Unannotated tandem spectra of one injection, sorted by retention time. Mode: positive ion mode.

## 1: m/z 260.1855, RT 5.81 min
85.029 999
121.065 82
138.091 36
201.113 165
260.187 415

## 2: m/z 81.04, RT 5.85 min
53.998 400
54.034 999

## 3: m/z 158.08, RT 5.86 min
55.054 33
68.050 12
70.065 39
70.995 70
72.003 25
80.049 26
83.049 40
85.011 55
86.018 22
98.060 63
112.022 379
113.029 999
140.017 65
140.071 25

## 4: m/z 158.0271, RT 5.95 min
55.054 20
68.050 8
70.065 19
70.995 38
72.003 10
74.096 7
80.049 16
83.049 30
85.011 38
86.018 10
98.060 38
112.022 258
113.029 614
140.016 55
140.070 9
158.027 999

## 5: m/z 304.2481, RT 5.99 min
53.002 59
55.054 109
69.070 747
71.049 10
111.116 999
126.014 10
130.066 105
199.169 124
296.270 10

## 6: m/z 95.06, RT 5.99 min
53.998 999
54.034 785
67.029 25
68.050 45
95.060 380

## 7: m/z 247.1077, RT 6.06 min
56.050 20
70.094 19
84.044 216
91.054 335
100.075 19
103.055 44
115.054 21
125.071 25
130.066 999
136.076 232
172.077 44
181.097 36
218.931 20
231.932 22
239.292 20

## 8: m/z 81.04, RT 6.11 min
53.998 466
54.034 999

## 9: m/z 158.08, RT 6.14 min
55.054 20
68.050 11
70.065 30
70.995 77
72.003 29
80.049 25
83.049 29
85.011 61
86.019 12
98.060 74
112.022 428
113.007 18
113.029 999
140.016 73
140.071 28

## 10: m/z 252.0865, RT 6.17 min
63.023 26
78.046 86
89.039 600
98.984 152
101.060 38
117.034 436
134.036 103
135.044 28
145.029 428
149.059 130
149.947 16
177.055 999
186.055 34

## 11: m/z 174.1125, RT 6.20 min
56.050 31
58.065 38
60.081 40
64.071 23
64.927 65
86.060 49
98.060 31
100.075 999
103.055 30
109.949 42
115.094 29
123.965 31
128.107 115
130.066 52
146.060 59
156.102 51
174.112 47

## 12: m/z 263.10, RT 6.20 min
70.065 38
82.029 50
130.066 999
132.045 442
151.115 34
157.076 680
158.060 423
175.087 351
203.083 89
221.091 216

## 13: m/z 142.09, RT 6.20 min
68.050 361
96.081 518
100.075 143
142.086 999

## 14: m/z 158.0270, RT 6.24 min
68.050 6
69.033 8
70.065 21
70.995 51
72.003 17
80.049 20
83.049 8
85.011 36
86.018 8
97.029 6
98.060 34
112.022 236
112.076 6
113.029 589
114.037 7
140.016 41
158.027 999

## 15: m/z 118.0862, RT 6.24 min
51.023 18
53.039 53
55.040 18
56.932 17
58.065 999
59.073 24
72.044 22
76.075 305
100.076 295
118.086 351

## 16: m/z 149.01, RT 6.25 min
59.049 105
62.929 480
65.039 58
125.998 999
149.013 317

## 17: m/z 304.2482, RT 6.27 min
53.002 53
55.054 120
69.070 757
83.085 35
111.117 999
130.066 109
199.169 130

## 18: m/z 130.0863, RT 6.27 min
53.003 38
56.050 41
57.036 37
57.070 65
58.066 190
67.054 43
73.029 40
74.096 53
84.044 283
84.081 494
88.075 42
112.076 999
130.086 553

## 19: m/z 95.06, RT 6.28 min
53.998 997
54.034 999
67.029 20
68.050 44
70.071 18
95.060 363

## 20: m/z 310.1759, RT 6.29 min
56.050 35
65.039 27
83.061 75
84.044 741
91.054 449
101.071 40
102.055 10
129.065 127
130.050 999
136.075 132
147.077 109
219.112 12
220.097 11
247.107 47
248.090 79
265.120 145

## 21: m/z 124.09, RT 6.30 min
62.087 45
83.060 112
96.044 99
107.060 69
124.087 999

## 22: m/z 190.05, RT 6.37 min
53.039 27
70.065 19
80.049 23
84.081 121
85.029 55
89.039 226
98.060 21
108.044 69
108.063 22
116.050 274
117.930 15
130.087 123
134.060 59
144.103 16
149.023 26
162.055 999
172.007 38
190.051 445

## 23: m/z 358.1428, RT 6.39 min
84.044 34
94.065 35
96.044 218
108.044 58
109.053 17
112.022 56
121.010 132
130.050 47
133.052 74
138.037 45
140.016 875
142.032 15
149.006 213
162.022 32
166.032 717
167.017 28
182.027 116
184.042 73
194.026 62
208.044 999
225.069 203
253.064 93
254.048 37
271.073 380
277.064 33
295.074 151
313.084 213

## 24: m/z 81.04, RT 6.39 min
53.998 419
54.034 999
74.000 21

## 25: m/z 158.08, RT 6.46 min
68.050 13
70.065 29
70.995 81
72.003 14
80.049 25
85.011 47
98.006 12
98.060 63
112.022 419
113.029 999
117.103 22
140.016 88
140.071 30

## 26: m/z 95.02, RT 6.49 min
53.998 999
54.034 830
55.042 15
68.050 23
87.005 17

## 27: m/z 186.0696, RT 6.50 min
54.034 37
54.065 14
55.042 96
62.929 943
68.050 25
70.029 18
81.045 22
82.053 44
103.955 44
121.967 999
123.079 915
134.057 18
140.107 113
140.117 47
144.983 291

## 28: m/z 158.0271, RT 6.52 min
68.050 7
70.065 21
70.995 44
72.003 15
80.049 16
83.049 7
85.011 33
86.018 9
98.006 7
98.060 35
112.022 264
113.029 603
140.017 41
140.070 15
158.027 999

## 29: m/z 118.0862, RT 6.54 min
53.039 30
53.955 21
58.065 999
59.073 175
76.075 285
100.075 256
118.086 733

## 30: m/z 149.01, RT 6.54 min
51.944 42
62.929 542
64.995 42
65.039 41
73.064 111
110.074 45
125.998 999
131.102 48
138.011 51

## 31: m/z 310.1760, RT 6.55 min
56.050 42
65.039 24
83.060 52
84.045 655
91.054 412
101.071 27
129.066 123
130.050 999
136.076 135
147.077 115
219.112 27
247.108 49
248.091 73
265.120 142

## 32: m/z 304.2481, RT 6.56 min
53.002 29
55.054 96
57.070 12
69.070 687
71.049 17
83.085 12
89.060 15
111.116 999
130.066 125
132.170 13
199.169 101
275.817 13

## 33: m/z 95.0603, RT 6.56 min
53.998 999
54.034 939
55.042 21
67.029 26
95.060 277

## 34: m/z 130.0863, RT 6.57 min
57.070 77
57.889 59
58.066 130
65.992 58
67.947 57
70.065 82
72.044 79
84.044 90
84.081 592
112.076 999
130.087 435

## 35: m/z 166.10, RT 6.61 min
73.064 20
80.884 15
81.097 17
83.060 107
98.070 21
105.057 21
106.001 22
124.087 999
125.006 21
125.072 42
127.854 17
133.052 307
166.097 137

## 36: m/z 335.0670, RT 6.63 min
60.952 10
152.032 202
168.068 14
204.008 99
206.025 243
247.052 145
248.035 146
293.055 158
315.313 14
335.069 999

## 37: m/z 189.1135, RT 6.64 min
64.927 35
66.034 378
107.060 999
123.964 30
146.943 22
148.087 398
161.952 22
189.113 723

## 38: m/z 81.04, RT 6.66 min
53.998 454
54.034 999
62.005 21

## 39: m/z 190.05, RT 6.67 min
65.039 19
84.081 120
85.029 38
89.039 229
107.060 49
108.063 49
116.050 275
119.899 20
130.087 90
134.060 22
162.055 999
190.051 379

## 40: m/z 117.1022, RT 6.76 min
54.924 32
56.915 36
72.045 624
74.096 999
100.076 527
117.103 198

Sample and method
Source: Homo sapiens
MS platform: Q Exactive
Study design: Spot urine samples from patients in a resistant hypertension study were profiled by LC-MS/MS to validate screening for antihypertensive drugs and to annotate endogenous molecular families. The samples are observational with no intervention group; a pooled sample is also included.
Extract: chloroform/methanol/water (1:3:1)
Material: urine
Smoking: NonSmoker
Clinical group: resistant hypertension patients
Method: pHILIC, Q Exactive, positive mode MS/MS
Data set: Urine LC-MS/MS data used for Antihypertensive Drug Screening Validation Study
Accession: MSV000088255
